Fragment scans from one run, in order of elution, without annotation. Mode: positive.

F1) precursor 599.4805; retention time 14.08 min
(109.1011,14.1)|(135.1063,16.0)|(136.1111,18.5)|(137.1123,18.5)|(150.1261,100.0)|(151.1337,21.2)|
(156.1353,14.6)|(167.9944,17.9)|(169.9850,13.8)|(172.1193,13.5)|(206.0992,15.4)|(216.9248,19.6)|
(226.9513,13.8)|(249.1047,14.1)|(252.1830,14.3)|(270.9781,13.8)|(282.2756,15.7)|(283.2580,17.4)|
(283.2881,13.2)|(302.1803,14.3)|(312.3138,17.1)|(394.8893,15.1)|(433.2251,15.7)|(459.9409,13.2)|
(466.9157,14.1)|(490.0255,13.5)|(536.5080,16.0)|(559.4698,20.1)|(559.5016,14.3)|(596.3632,15.1)|
(596.5989,28.7)|(597.2855,13.8)|(597.4658,31.1)|(597.5212,14.1)|(597.6180,18.7)|(599.4836,35.0)

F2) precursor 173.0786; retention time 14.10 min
(105.0566,5.9)|(157.0917,7.2)|(159.0885,13.2)|(171.1025,6.8)|(173.0798,100.0)

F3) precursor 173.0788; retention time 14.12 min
(135.1015,6.1)|(148.9728,5.2)|(159.0934,6.4)|(160.1050,13.9)|(173.0782,100.0)

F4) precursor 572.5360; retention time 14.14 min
(93.0682,19.5)|(98.0955,20.0)|(135.0021,23.0)|(136.1155,15.9)|(139.1331,14.3)|(149.1332,14.1)|
(150.1277,23.0)|(151.1267,16.2)|(189.1638,13.8)|(194.0051,14.3)|(201.1584,14.3)|(202.1653,15.7)|
(243.1319,13.8)|(243.2144,36.8)|(257.2585,15.1)|(261.2190,19.7)|(269.2307,15.7)|(282.3308,17.6)|
(283.2880,19.2)|(284.2132,16.2)|(284.2840,14.3)|(293.2113,13.8)|(302.2805,18.7)|(303.1530,13.8)|
(312.3264,25.1)|(529.4514,21.9)|(530.5230,50.3)|(531.5203,30.8)|(532.5267,18.4)|(534.8311,13.8)|
(553.4464,16.2)|(569.4755,20.0)|(570.4144,17.6)|(570.5019,50.3)|(570.7271,17.6)|(572.5340,100.0)

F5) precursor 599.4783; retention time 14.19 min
(102.0936,19.1)|(135.0046,35.4)|(136.9121,16.5)|(137.1358,20.9)|(150.1278,100.0)|(172.1169,14.5)|
(200.9535,14.5)|(217.1068,21.4)|(226.9492,20.6)|(256.9493,17.4)|(275.1015,14.5)|(284.0057,18.8)|
(284.2673,14.8)|(303.9510,15.1)|(312.3317,14.2)|(326.1778,15.1)|(341.1948,14.2)|(343.2123,15.9)|
(345.9905,14.2)|(362.3377,16.2)|(372.1697,21.7)|(378.9228,15.4)|(465.9276,14.5)|(492.5535,16.2)|
(493.5655,19.4)|(507.5508,14.5)|(535.5132,14.8)|(557.4725,14.2)|(561.3916,14.5)|(562.3895,22.3)|
(596.4466,14.2)|(596.5168,24.9)|(596.6090,23.8)|(597.4650,56.2)|(597.6156,25.5)|(599.4747,98.2)

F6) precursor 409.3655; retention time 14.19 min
(135.0037,20.2)|(137.1311,7.6)|(159.1213,6.5)|(173.1393,8.4)|(175.1457,8.1)|(175.9500,6.8)|
(176.1876,9.0)|(185.1266,6.9)|(187.1495,5.2)|(192.1843,6.1)|(192.9963,10.5)|(199.1127,5.6)|
(201.1623,7.1)|(202.9842,7.1)|(205.0822,6.6)|(213.1706,7.3)|(228.1824,7.1)|(255.1182,8.6)|
(269.2279,7.9)|(270.9738,20.2)|(283.2419,5.2)|(299.2643,9.7)|(299.3332,4.2)|(354.3810,8.7)|
(365.3253,8.9)|(405.4515,3.9)|(407.1925,6.0)|(407.3369,11.8)|(407.3759,9.2)|(407.4456,7.3)|
(409.3633,100.0)

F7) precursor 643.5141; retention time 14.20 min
(135.1035,12.8)|(150.1270,82.9)|(151.1303,27.2)|(152.1353,16.6)|(164.1487,12.5)|(207.1193,14.0)|
(216.9397,15.4)|(224.1211,13.5)|(226.9515,16.9)|(243.2099,12.8)|(254.0957,13.5)|(283.2582,14.0)|
(296.0403,12.5)|(315.1624,14.9)|(317.9988,15.2)|(328.2334,14.5)|(341.2103,18.6)|(341.3014,13.0)|
(359.2179,49.6)|(362.3226,13.0)|(365.1465,13.5)|(396.9171,13.0)|(436.2202,13.0)|(446.3595,14.2)|
(447.9039,12.5)|(461.4150,12.5)|(476.3597,14.0)|(575.8525,15.2)|(588.5215,26.8)|(599.4822,21.7)|
(600.4783,17.1)|(640.4131,28.9)|(640.5916,20.2)|(641.4874,33.7)|(641.5399,28.9)|(643.5120,100.0)

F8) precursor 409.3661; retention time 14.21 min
(96.0915,4.8)|(107.0818,3.7)|(129.9880,4.9)|(135.0039,6.6)|(137.1311,5.4)|(159.1138,4.0)|
(161.1418,3.7)|(177.1638,4.1)|(183.1175,4.0)|(184.0784,5.9)|(185.1257,8.4)|(200.1982,3.7)|
(202.9900,6.1)|(204.9882,5.0)|(217.2066,5.2)|(241.1751,4.0)|(243.0982,4.8)|(243.9305,3.3)|
(247.1301,3.8)|(259.2386,4.6)|(264.2614,5.7)|(270.2387,6.1)|(270.9680,4.1)|(271.2302,4.1)|
(273.2464,3.5)|(283.2427,3.6)|(285.2437,5.1)|(325.2907,6.1)|(335.2656,3.2)|(354.3587,4.0)|
(364.1927,4.4)|(364.3166,4.3)|(407.1686,3.4)|(407.3011,3.8)|(407.3710,5.5)|(409.3648,100.0)

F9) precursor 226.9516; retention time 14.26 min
(90.9740,47.9)|(109.0990,58.1)|(111.1142,45.3)|(142.1209,29.1)|(144.0802,41.0)|(158.9655,37.6)|
(165.1546,36.8)|(165.1802,37.6)|(166.1562,50.4)|(167.1479,27.4)|(172.0880,47.9)|(184.2006,100.0)|
(185.0939,37.6)|(208.1629,32.5)|(211.1223,36.8)|(225.1201,47.0)|(225.1410,46.2)|(225.2276,40.2)

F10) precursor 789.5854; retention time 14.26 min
(149.1235,4.4)|(150.1251,9.1)|(151.1255,5.2)|(158.9639,11.6)|(167.9800,6.3)|(172.1219,4.7)|
(189.1365,6.0)|(200.9545,4.7)|(216.9171,5.1)|(217.0974,8.4)|(218.1106,4.9)|(226.9481,17.4)|
(244.9753,4.9)|(281.9866,4.4)|(285.1872,5.7)|(346.9458,5.3)|(362.1555,4.9)|(379.9148,5.4)|
(515.9104,4.4)|(530.3578,4.8)|(555.5226,4.3)|(572.9852,5.5)|(588.9152,5.8)|(598.5507,4.8)|
(599.3787,4.5)|(617.5023,4.5)|(622.4775,4.5)|(622.9444,4.6)|(632.5748,5.0)|(633.5577,6.3)|
(664.4438,4.4)|(718.4600,4.9)|(729.5297,5.0)|(748.4866,5.0)|(787.6370,4.9)|(789.5820,100.0)

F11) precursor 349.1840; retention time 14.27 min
(150.1289,7.0)|(164.1408,9.8)|(265.9753,6.3)|(347.1683,7.5)|(347.2202,10.6)|(347.3312,13.4)|
(349.1835,100.0)

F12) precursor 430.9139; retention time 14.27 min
(124.1198,9.7)|(136.1098,10.1)|(158.9661,8.6)|(162.0440,9.1)|(167.9929,15.3)|(169.0004,10.1)|
(172.1141,12.3)|(179.9986,11.5)|(203.0833,9.3)|(204.0885,8.9)|(206.1921,11.9)|(226.9501,100.0)|
(227.9567,11.7)|(229.8326,4.8)|(249.1549,13.3)|(272.1450,9.3)|(313.2817,6.6)|(322.3107,11.3)|
(345.2316,6.8)|(348.0106,5.0)|(390.3721,11.7)|(391.3744,23.5)|(410.4474,10.5)|(414.2138,10.9)|
(428.2931,4.2)|(428.3230,12.5)|(429.3261,13.5)|(429.3895,7.2)

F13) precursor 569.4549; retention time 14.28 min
(45.9933,1.4)|(95.0874,1.5)|(135.0031,2.1)|(150.1298,2.5)|(158.9642,1.9)|(163.1124,1.4)|
(186.9805,1.4)|(188.1553,1.4)|(199.1462,1.4)|(202.1654,1.6)|(226.9528,2.2)|(243.2189,1.6)|
(244.9851,1.4)|(279.1431,1.4)|(282.2796,18.2)|(283.2820,7.5)|(284.2874,2.2)|(287.2376,2.3)|
(300.2905,8.4)|(301.2930,1.9)|(302.2895,1.8)|(310.3103,17.7)|(311.3143,4.8)|(328.3233,4.8)|
(329.3232,3.4)|(330.3260,2.5)|(359.2037,1.5)|(362.9266,2.0)|(430.9209,2.0)|(528.4281,2.2)|
(551.5381,1.6)|(566.4660,1.6)|(566.5653,4.4)|(567.4603,3.4)|(567.5611,3.7)|(569.4539,100.0)

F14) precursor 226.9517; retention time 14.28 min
(90.9788,50.0)|(97.0948,59.4)|(111.1163,56.6)|(112.1193,30.2)|(117.9633,33.0)|(128.1407,58.5)|
(158.9627,100.0)|(167.0733,70.7)|(167.1479,54.7)|(168.1451,49.1)|(184.1070,50.9)|(184.2093,46.2)|
(210.1114,49.1)|(224.2044,55.6)|(225.1440,43.4)

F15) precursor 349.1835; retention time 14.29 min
(129.9879,6.8)|(164.1434,8.4)|(221.2225,10.6)|(222.9753,13.6)|(265.9623,10.2)|(276.1520,9.6)|
(295.1367,8.6)|(304.9126,8.6)|(307.2628,10.4)|(309.2055,7.6)|(322.1643,6.8)|(347.1567,8.4)|
(347.2091,10.8)|(347.2404,13.2)|(347.3241,10.2)|(349.1829,100.0)

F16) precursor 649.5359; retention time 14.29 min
(135.0045,8.1)|(136.1121,15.6)|(150.1273,100.0)|(151.1328,23.9)|(163.1429,8.3)|(164.1448,7.6)|
(172.1193,6.6)|(173.1155,8.0)|(226.1126,9.8)|(264.2694,7.0)|(270.9742,10.1)|(283.1675,6.8)|
(299.2571,7.4)|(300.2633,8.3)|(313.1797,7.0)|(316.1663,7.3)|(321.2454,7.6)|(323.2531,17.0)|
(324.2654,7.3)|(325.2221,7.3)|(350.2455,7.3)|(359.2160,14.2)|(361.2335,9.8)|(387.2935,8.0)|
(443.2614,8.1)|(445.2749,7.3)|(513.9435,7.7)|(603.5568,7.0)|(607.4835,7.3)|(609.3940,7.7)|
(611.0359,7.0)|(646.4719,14.8)|(647.4581,27.2)|(647.5245,20.3)|(647.7427,8.3)|(649.5364,59.5)

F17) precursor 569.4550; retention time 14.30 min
(129.9856,1.6)|(134.0973,1.8)|(149.0993,1.6)|(150.1259,5.6)|(151.1364,1.8)|(158.9622,1.8)|
(160.9642,1.6)|(172.1157,2.4)|(173.0763,1.6)|(205.1961,1.6)|(226.9513,2.1)|(255.1785,1.6)|
(263.1850,1.6)|(282.2792,8.4)|(283.1643,1.9)|(283.2795,6.8)|(285.2613,2.4)|(300.2884,5.6)|
(301.2927,2.2)|(310.3094,16.1)|(311.3111,11.6)|(317.1794,1.5)|(328.3211,8.6)|(329.3224,2.9)|
(330.1867,1.8)|(362.9203,4.4)|(527.4259,4.5)|(528.4311,2.4)|(529.4407,4.1)|(530.5219,2.4)|
(554.5293,2.4)|(566.4716,1.6)|(566.5532,3.2)|(567.4413,2.5)|(567.5565,2.0)|(569.4540,100.0)

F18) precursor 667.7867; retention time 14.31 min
(135.0006,10.0)|(137.1147,13.1)|(140.1398,10.5)|(150.1276,100.0)|(151.1309,16.8)|(173.0779,13.0)|
(200.9534,10.8)|(226.9510,26.0)|(227.1463,10.3)|(240.1962,11.5)|(260.9427,10.0)|(282.2843,11.2)|
(283.2659,9.6)|(311.2903,11.0)|(320.2242,11.6)|(324.2073,17.1)|(342.2247,9.6)|(351.3005,9.8)|
(414.4085,11.3)|(429.8435,9.1)|(457.2519,12.3)|(470.3410,9.6)|(480.2201,10.2)|(484.4510,9.8)|
(502.4608,12.0)|(528.8879,10.5)|(604.5892,9.8)|(623.4167,12.0)|(625.4308,11.0)|(626.5213,9.1)|
(627.4468,12.0)|(647.5483,10.7)|(664.4750,9.6)|(664.6546,10.3)|(665.4284,19.3)|(665.4911,9.8)

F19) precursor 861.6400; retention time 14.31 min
(104.9894,16.1)|(137.1147,13.1)|(150.1241,13.4)|(152.1328,15.8)|(184.9749,14.7)|(200.9450,27.1)|
(208.9103,14.2)|(219.1996,14.5)|(226.9483,31.6)|(243.9334,13.1)|(265.9663,15.0)|(336.1003,14.5)|
(338.9559,14.2)|(360.9713,16.4)|(362.9250,15.0)|(366.1356,13.9)|(370.9229,13.4)|(392.8909,13.9)|
(466.5419,13.9)|(507.9048,15.3)|(543.4683,17.2)|(622.5475,13.7)|(632.5734,15.8)|(656.5981,14.2)|
(683.9354,14.5)|(707.9117,16.9)|(709.8352,12.9)|(794.8433,17.7)|(837.6946,18.2)|(844.9681,15.8)|
(854.5695,13.1)|(856.9215,13.4)|(858.7739,16.1)|(859.6218,22.8)|(859.7198,24.7)|(861.6372,100.0)

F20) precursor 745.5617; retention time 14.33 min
(116.0560,5.5)|(135.0057,6.9)|(136.1125,19.3)|(150.1292,11.2)|(151.1304,6.5)|(158.9681,5.5)|
(166.1511,6.3)|(176.9729,6.3)|(201.9590,8.3)|(208.8786,6.1)|(255.1403,6.7)|(259.2447,6.9)|
(270.9691,10.6)|(277.2146,7.2)|(318.0056,6.4)|(336.2352,6.7)|(404.9063,9.8)|(405.3710,5.9)|
(410.2137,5.9)|(474.9374,12.4)|(481.3458,6.9)|(509.0625,6.1)|(535.2964,10.7)|(578.9652,6.0)|
(590.4328,6.0)|(608.8853,6.7)|(619.5311,6.7)|(658.9969,6.0)|(703.5497,5.8)|(709.3972,5.6)|
(720.4738,6.0)|(727.3867,5.8)|(742.6061,7.6)|(743.5823,8.5)|(743.6490,10.4)|(745.5558,100.0)

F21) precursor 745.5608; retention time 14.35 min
(95.0893,6.4)|(116.0495,6.3)|(123.0402,6.6)|(130.0786,6.4)|(135.0091,6.6)|(136.0076,6.4)|
(136.1113,10.7)|(150.1277,30.5)|(164.1413,6.8)|(172.0723,6.4)|(173.1215,6.8)|(189.1420,8.0)|
(197.1040,6.6)|(200.9515,7.2)|(208.1026,8.0)|(262.1847,6.4)|(314.0184,6.9)|(315.0137,6.9)|
(324.8991,6.6)|(384.1821,6.9)|(384.8416,6.2)|(388.2575,7.1)|(468.4048,6.3)|(469.9109,6.4)|
(481.3544,6.7)|(505.2751,8.4)|(521.3037,6.9)|(542.9188,8.6)|(543.9321,6.6)|(567.8518,6.7)|
(596.4330,6.2)|(609.9050,6.2)|(693.3670,6.3)|(743.3665,8.5)|(743.5583,7.9)|(745.5582,100.0)

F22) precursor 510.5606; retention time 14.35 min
(103.9559,6.2)|(109.0990,6.0)|(135.0034,8.6)|(135.1063,5.4)|(136.0076,4.4)|(167.9980,4.8)|
(199.1771,9.4)|(200.1874,10.5)|(200.9552,7.5)|(201.1812,5.2)|(207.1191,4.9)|(241.2675,5.5)|
(254.2783,7.8)|(256.2646,9.5)|(256.2994,7.9)|(270.9775,5.8)|(284.2896,4.8)|(286.3108,4.8)|
(292.2887,5.2)|(296.9069,4.5)|(344.3374,4.4)|(414.4245,4.9)|(448.9486,5.5)|(469.3419,12.4)|
(481.4155,5.3)|(492.5248,4.8)|(493.5492,7.2)|(507.3620,7.4)|(507.4305,10.9)|(507.8632,5.3)|
(508.2769,4.7)|(508.3873,8.6)|(508.4406,11.6)|(508.4866,11.5)|(508.5779,100.0)|(510.5644,25.1)

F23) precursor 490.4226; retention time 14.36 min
(135.0002,26.3)|(158.9658,9.7)|(167.9920,19.4)|(182.0121,14.6)|(183.1119,9.9)|(183.9396,9.7)|
(189.0654,9.7)|(216.9219,31.1)|(226.9505,25.0)|(227.0922,9.9)|(268.2521,12.4)|(270.3197,9.2)|
(284.9856,10.4)|(285.9237,15.3)|(318.2185,13.7)|(352.9000,10.1)|(363.1409,11.3)|(380.3805,9.2)|
(406.2008,11.3)|(416.2294,10.8)|(420.3689,9.9)|(429.2617,17.8)|(433.3369,16.4)|(448.3683,19.8)|
(449.3745,21.9)|(470.3493,17.1)|(487.3083,11.7)|(487.3877,30.4)|(487.4313,23.4)|(488.3229,12.2)|
(488.3783,10.8)|(488.4168,23.0)|(490.4220,100.0)

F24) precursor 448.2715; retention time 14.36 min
(109.1022,17.6)|(124.0245,15.2)|(129.9878,9.8)|(150.1240,12.4)|(158.1085,9.4)|(167.9926,100.0)|
(168.9978,12.8)|(169.9915,10.7)|(187.1520,9.8)|(226.9546,32.0)|(241.0913,8.7)|(242.9289,11.5)|
(243.9426,17.6)|(261.1322,13.5)|(270.9775,11.3)|(281.2184,8.9)|(282.2874,7.0)|(293.2012,10.2)|
(294.9424,7.8)|(314.8654,8.5)|(381.2892,9.1)|(395.2611,6.7)|(405.0144,6.3)|(407.3246,8.9)|
(409.3354,8.5)|(409.4119,6.7)|(419.1864,10.7)|(422.1989,8.7)|(444.1921,5.4)|(445.3656,24.1)|
(446.2791,7.4)|(446.3205,10.0)|(446.3703,20.2)|(448.2667,55.9)

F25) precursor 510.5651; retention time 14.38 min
(103.0954,2.6)|(135.0046,3.7)|(151.1280,2.8)|(173.1025,2.6)|(206.1265,3.6)|(226.9514,3.5)|
(236.2399,2.9)|(238.9732,3.1)|(256.2634,4.4)|(256.2988,4.6)|(257.1119,3.2)|(257.3034,3.4)|
(270.3116,3.9)|(282.3198,3.0)|(283.2715,2.8)|(284.2840,2.9)|(354.7519,2.9)|(381.3284,2.6)|
(448.9995,3.2)|(464.3822,2.9)|(465.4053,3.3)|(466.4172,5.4)|(467.3293,3.3)|(469.3428,6.0)|
(471.3574,4.1)|(473.3758,2.7)|(492.5432,2.8)|(507.3802,2.9)|(507.4359,8.9)|(508.3292,5.1)|
(508.3779,3.1)|(508.4409,2.7)|(508.4845,11.3)|(508.5807,100.0)|(508.7843,3.3)|(510.5636,20.2)

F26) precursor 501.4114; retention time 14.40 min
(117.0573,13.1)|(135.0070,11.2)|(137.1311,15.5)|(143.1217,15.0)|(147.1223,17.4)|(158.0987,12.2)|
(158.9615,20.5)|(172.1169,15.0)|(184.8899,12.6)|(187.0433,16.5)|(226.9510,100.0)|(227.9494,11.7)|
(228.9527,10.7)|(231.9891,13.8)|(294.9447,11.0)|(298.0304,12.4)|(310.3126,11.9)|(332.2333,13.6)|
(360.2723,12.4)|(362.9236,28.9)|(366.9361,13.1)|(384.3034,10.7)|(419.2765,12.6)|(433.8761,12.6)|
(457.1925,14.3)|(459.3583,22.0)|(460.9706,25.0)|(461.3382,21.2)|(463.3570,22.2)|(463.3905,20.8)|
(464.3995,10.5)|(498.3768,23.6)|(498.4988,25.5)|(499.3816,27.2)|(499.4091,25.3)|(501.4097,25.0)

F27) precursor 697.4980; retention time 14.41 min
(116.0528,26.0)|(120.9664,24.7)|(136.1145,32.8)|(148.0272,16.4)|(150.1285,100.0)|(151.1301,59.9)|
(164.0049,27.6)|(164.1422,14.6)|(165.1420,16.9)|(176.1533,19.3)|(203.1062,15.6)|(217.1011,14.3)|
(218.9375,18.2)|(226.9532,26.0)|(305.8275,20.6)|(305.8658,16.9)|(311.2950,13.8)|(313.0250,15.4)|
(326.2784,13.8)|(385.2208,14.6)|(423.9514,13.3)|(548.3184,13.8)|(560.9495,13.5)|(561.9445,14.1)|
(613.4002,13.8)|(631.5380,21.9)|(653.4641,15.1)|(655.4719,19.0)|(693.5704,13.5)|(694.4477,19.0)|
(694.5826,18.5)|(694.6273,13.5)|(695.5134,15.4)|(695.5738,16.1)|(695.6174,17.4)|(697.5042,52.1)

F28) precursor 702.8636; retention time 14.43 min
(116.0582,13.3)|(117.1262,11.5)|(129.9857,10.5)|(135.1088,12.5)|(150.1276,100.0)|(151.1307,20.4)|
(158.9656,27.6)|(173.0778,12.5)|(181.1594,11.7)|(184.0747,11.3)|(189.1422,13.1)|(216.9162,12.3)|
(217.1096,11.9)|(226.9532,43.3)|(241.2059,12.1)|(247.2363,13.1)|(257.1822,12.1)|(270.9777,11.5)|
(291.1094,12.3)|(325.2725,10.7)|(332.2949,11.1)|(362.9260,20.0)|(363.2094,10.3)|(376.2623,18.2)|
(386.9922,10.7)|(430.9166,36.1)|(470.3626,10.7)|(502.8940,11.7)|(563.5400,36.3)|(564.5426,14.7)|
(567.9233,12.7)|(632.5585,10.5)|(633.4904,15.3)|(660.5206,10.9)|(700.0137,18.5)|(700.6656,24.8)

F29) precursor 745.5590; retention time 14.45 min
(116.0524,14.9)|(124.9372,16.6)|(132.9934,12.4)|(133.0806,10.9)|(135.0023,16.8)|(136.1122,26.2)|
(137.1147,12.8)|(150.1271,91.2)|(151.1280,19.7)|(158.9642,11.7)|(167.9801,16.4)|(172.1135,18.4)|
(184.0693,13.2)|(203.1572,11.7)|(226.9536,16.6)|(250.1739,11.7)|(256.9141,13.8)|(270.9807,24.5)|
(284.9051,10.9)|(293.1333,11.1)|(327.2316,11.1)|(374.3189,10.7)|(448.8983,12.6)|(474.9490,11.5)|
(510.1499,10.9)|(513.4456,12.0)|(536.2824,10.7)|(542.9131,14.3)|(605.5471,15.5)|(704.4160,12.6)|
(730.5699,15.9)|(742.4122,12.8)|(742.8678,11.3)|(743.4639,17.2)|(743.6719,10.9)|(745.5576,100.0)

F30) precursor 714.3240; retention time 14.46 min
(135.0038,9.0)|(136.1106,23.8)|(140.0503,8.2)|(150.1272,100.0)|(151.1292,39.4)|(158.9605,11.0)|
(164.1384,9.1)|(172.1193,10.1)|(174.1068,8.5)|(175.1325,18.6)|(200.9597,9.0)|(217.0891,10.1)|
(226.9523,17.7)|(243.9397,7.7)|(245.1036,9.5)|(265.2619,8.5)|(276.1356,8.4)|(337.2799,8.0)|
(377.2393,8.4)|(382.2149,9.1)|(407.1924,9.0)|(430.9088,9.5)|(434.7013,9.0)|(512.9767,9.3)|
(520.5682,7.7)|(528.4670,8.5)|(533.4839,8.0)|(553.1614,8.2)|(575.5084,8.4)|(644.0019,13.2)|
(647.5758,9.3)|(711.6285,13.1)|(712.4039,10.9)|(712.4835,11.2)|(712.5287,14.0)|(714.3210,56.6)

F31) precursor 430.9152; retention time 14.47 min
(150.1193,4.7)|(158.9650,24.9)|(195.0615,6.5)|(226.9507,100.0)|(227.9522,11.4)|(228.9527,5.7)|
(252.8790,6.5)|(258.9022,5.8)|(288.1054,5.3)|(294.9414,7.2)|(327.3470,6.3)|(328.0639,4.7)|
(347.2614,5.3)|(362.2468,5.9)|(364.9146,5.7)|(365.1275,4.5)|(374.3845,3.9)|(375.2784,6.0)|
(381.2392,3.0)|(398.7511,5.4)|(413.2671,6.3)|(428.2912,6.4)|(429.3203,2.9)|(429.3900,12.5)

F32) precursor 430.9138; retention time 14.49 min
(148.1118,9.9)|(150.1314,5.1)|(158.9655,23.9)|(166.0972,9.0)|(167.9930,6.8)|(184.9776,5.8)|
(216.9131,4.4)|(226.9516,100.0)|(227.9508,5.2)|(227.9749,5.1)|(230.1858,5.5)|(265.2586,3.6)|
(281.0984,5.9)|(291.1806,5.8)|(294.9385,4.5)|(311.2948,4.6)|(319.9321,5.0)|(346.3568,4.4)|
(362.9135,4.1)|(373.1761,2.9)|(385.9748,5.1)|(428.2358,4.4)|(428.3290,7.5)|(428.9857,4.4)|
(429.2454,4.1)|(429.3181,6.4)

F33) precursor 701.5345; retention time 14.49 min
(109.0991,9.6)|(111.1173,9.6)|(121.1031,10.2)|(135.1035,10.7)|(136.1139,18.0)|(138.1139,12.6)|
(150.1278,100.0)|(151.1249,14.5)|(158.9642,23.6)|(184.0721,9.4)|(226.9515,37.5)|(278.2931,9.3)|
(295.2854,11.3)|(296.2558,8.8)|(298.9337,12.1)|(325.2712,30.9)|(326.2761,17.6)|(327.2711,8.7)|
(362.9265,31.7)|(376.2645,20.3)|(400.8957,10.4)|(430.9153,47.2)|(431.9152,9.9)|(448.2843,11.0)|
(457.2220,8.7)|(498.9096,18.7)|(559.4962,12.9)|(563.5356,82.0)|(564.5459,23.5)|(578.8983,9.1)|
(632.4999,10.4)|(697.5267,9.8)|(698.5059,20.5)|(698.6176,9.1)|(699.5223,11.5)|(701.5327,94.0)

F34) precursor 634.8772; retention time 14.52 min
(116.0519,9.7)|(135.0186,12.4)|(135.1042,11.6)|(136.1112,11.2)|(150.1285,100.0)|(151.1349,41.7)|
(156.1456,9.5)|(158.9635,63.0)|(172.1196,12.0)|(187.1469,10.5)|(226.9526,56.6)|(255.1503,9.5)|
(271.9749,12.2)|(285.2247,9.3)|(290.1632,11.6)|(310.3094,14.3)|(356.2458,13.8)|(362.9243,19.0)|
(373.2498,11.8)|(425.8183,11.6)|(430.9116,21.7)|(431.9086,9.5)|(432.9236,13.8)|(473.3764,10.7)|
(498.8982,11.8)|(567.8862,10.7)|(569.4499,30.6)|(573.4247,9.5)|(593.4669,9.5)|(595.4528,14.9)|
(631.3785,10.7)|(631.4610,10.1)|(631.9938,10.9)|(632.5562,20.0)|(632.6141,15.3)|(634.8688,10.1)

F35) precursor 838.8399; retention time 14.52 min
(135.0001,12.0)|(136.1193,11.1)|(150.1292,20.0)|(158.9617,14.4)|(164.0112,9.2)|(198.9585,12.2)|
(205.2021,11.5)|(226.9512,100.0)|(227.9602,9.1)|(234.9267,10.9)|(260.9560,9.4)|(270.9799,9.6)|
(294.9394,17.7)|(301.8972,10.9)|(307.9475,9.1)|(329.9052,9.1)|(414.9482,10.4)|(430.9089,34.6)|
(450.8829,9.6)|(462.8445,10.7)|(556.7769,10.5)|(566.8895,18.7)|(652.6129,15.7)|(654.6232,9.2)|
(692.8497,10.9)|(702.8592,42.1)|(703.4877,12.2)|(703.6249,11.8)|(703.8678,9.2)|(704.4698,10.9)|
(719.5032,9.6)|(770.8356,16.6)|(774.5419,27.5)|(775.5558,15.2)|(835.6646,34.4)|(836.6715,31.4)

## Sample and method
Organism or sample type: Streptococcus vestibularis
Mass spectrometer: maXis
This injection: material: biofilm extract
Dataset: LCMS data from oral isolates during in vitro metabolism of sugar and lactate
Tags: oral bacteria
